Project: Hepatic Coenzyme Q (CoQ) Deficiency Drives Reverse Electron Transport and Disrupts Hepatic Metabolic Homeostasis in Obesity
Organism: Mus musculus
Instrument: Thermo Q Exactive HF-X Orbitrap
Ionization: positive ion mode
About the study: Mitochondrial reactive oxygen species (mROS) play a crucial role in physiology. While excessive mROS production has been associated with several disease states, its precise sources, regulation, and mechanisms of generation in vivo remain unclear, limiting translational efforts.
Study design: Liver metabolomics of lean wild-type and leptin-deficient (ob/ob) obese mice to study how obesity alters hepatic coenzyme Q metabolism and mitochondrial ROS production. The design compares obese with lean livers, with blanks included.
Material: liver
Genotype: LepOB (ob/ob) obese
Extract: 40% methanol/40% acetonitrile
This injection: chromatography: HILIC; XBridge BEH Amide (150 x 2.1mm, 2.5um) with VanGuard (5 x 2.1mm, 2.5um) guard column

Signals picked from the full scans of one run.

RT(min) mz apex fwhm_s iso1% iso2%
3.06 100.113 1.9e5 9 - -
3.06 416.111 3.5e4 8 - -
3.06 210.134 3.4e4 8 - -
3.06 181.974 2.6e4 29 - -
3.06 271.965 2.6e4 31 - -
3.06 175.002 1.9e4 83 - -
3.06 219.112 1.8e4 129 - -
3.06 198.971 1.5e4 21 - -
3.08 267.968 9.7e4 64 - -
3.08 268.894 7.7e4 28 - -
3.08 220.895 4.0e4 28 - -
3.08 278.908 3.1e4 27 - -
3.08 102.128 3.1e4 119 - -
3.08 280.926 2.5e4 27 - -
3.08 308.886 2.2e4 27 - -
3.08 270.002 1.6e4 18 - -
3.08 340.883 1.6e4 25 - -
3.10 269.966 9.2e4 64 - -
3.10 378.961 5.2e4 30 - -
3.10 290.914 2.9e4 60 - -
3.10 179.064 2.7e4 32 - -
3.10 444.932 2.3e4 76 - -
3.10 408.939 1.7e4 21 - -
3.10 468.894 1.7e4 27 - -
3.10 242.881 1.7e4 23 - -
3.12 296.957 7.3e4 36 - -
3.12 181.982 5.2e4 87 - -
3.12 102.103 3.9e4 11 - -
3.15 276.940 9.9e4 31 - -
3.15 168.946 7.4e4 31 - -
3.15 279.942 2.2e4 25 - -
3.15 263.977 1.9e4 30 - -
3.15 282.950 1.5e4 27 - -
3.17 133.960 1.0e5 83 - -
3.17 426.988 5.1e4 30 - -
3.17 182.026 2.9e4 11 - -
3.17 266.975 2.5e4 38 - -
3.17 327.008 2.2e4 137 - -
3.17 139.973 1.9e4 9 - -
3.21 302.974 1.5e5 30 8 -
3.21 368.946 4.3e4 30 - -
3.21 334.865 3.3e4 26 - -
3.21 120.982 3.2e4 63 - -
3.21 386.890 2.8e4 26 - -
3.24 344.880 3.5e4 25 - -
3.24 214.954 3.2e4 40 - -
3.24 132.102 3.1e4 14 - -
3.24 298.937 1.8e4 27 - -
3.24 434.813 1.7e4 22 - -
3.24 276.890 1.5e4 26 - -
3.24 329.006 1.5e4 68 - -
3.26 338.968 1.7e5 41 10 -
3.26 244.932 1.3e5 30 - -
3.26 310.904 6.1e4 29 - -
3.26 362.929 5.7e4 27 - -
3.26 274.911 4.7e4 29 - -
3.26 201.027 4.7e4 144 - -
3.26 326.936 4.4e4 30 - -
3.26 280.955 3.6e4 28 - -
3.26 174.039 3.2e4 6 - -
3.26 350.897 3.2e4 27 - -
3.26 238.915 3.2e4 30 - -
3.26 502.975 3.1e4 33 - -
3.26 213.970 2.8e4 31 - -
3.26 410.852 2.6e4 11 - -
3.26 172.944 2.4e4 27 - -
3.26 164.991 2.0e4 26 - -
3.26 302.869 2.0e4 23 - -
3.26 254.938 1.8e4 62 - -
3.26 292.960 1.6e4 29 - -
3.28 202.922 1.5e5 30 - -
3.28 256.965 1.1e5 100 - -
3.28 105.996 3.8e4 87 - -
3.28 162.006 3.2e4 138 - -
3.28 203.036 2.9e4 65 - -
3.28 402.922 2.7e4 27 - -
3.28 374.858 2.6e4 26 - -
3.28 247.004 2.5e4 31 - -
3.28 140.032 2.5e4 68 - -
3.28 182.037 2.4e4 46 - -
3.28 426.883 1.8e4 26 - -
3.31 160.076 1.8e5 9 10 -
3.31 204.940 1.5e5 30 - -
3.31 137.046 1.4e5 6 - -
3.31 158.997 1.1e5 143 - -
3.31 291.070 9.3e4 6 - -
3.31 162.929 8.9e4 30 - -
3.31 177.103 4.7e4 7 - -
3.31 250.949 2.5e4 27 - -
3.31 380.956 2.3e4 34 - -
3.31 416.869 1.8e4 23 - -
3.31 304.970 1.8e4 27 - -
3.31 171.960 1.7e4 28 - -
3.31 113.060 1.6e4 61 - -
3.33 420.971 7.7e4 41 17 -
3.33 255.981 4.9e4 39 - -
3.33 320.919 4.5e4 28 - -
3.33 146.118 4.0e4 15 - -
3.33 259.908 3.2e4 33 - -
3.33 144.951 3.1e4 25 - -
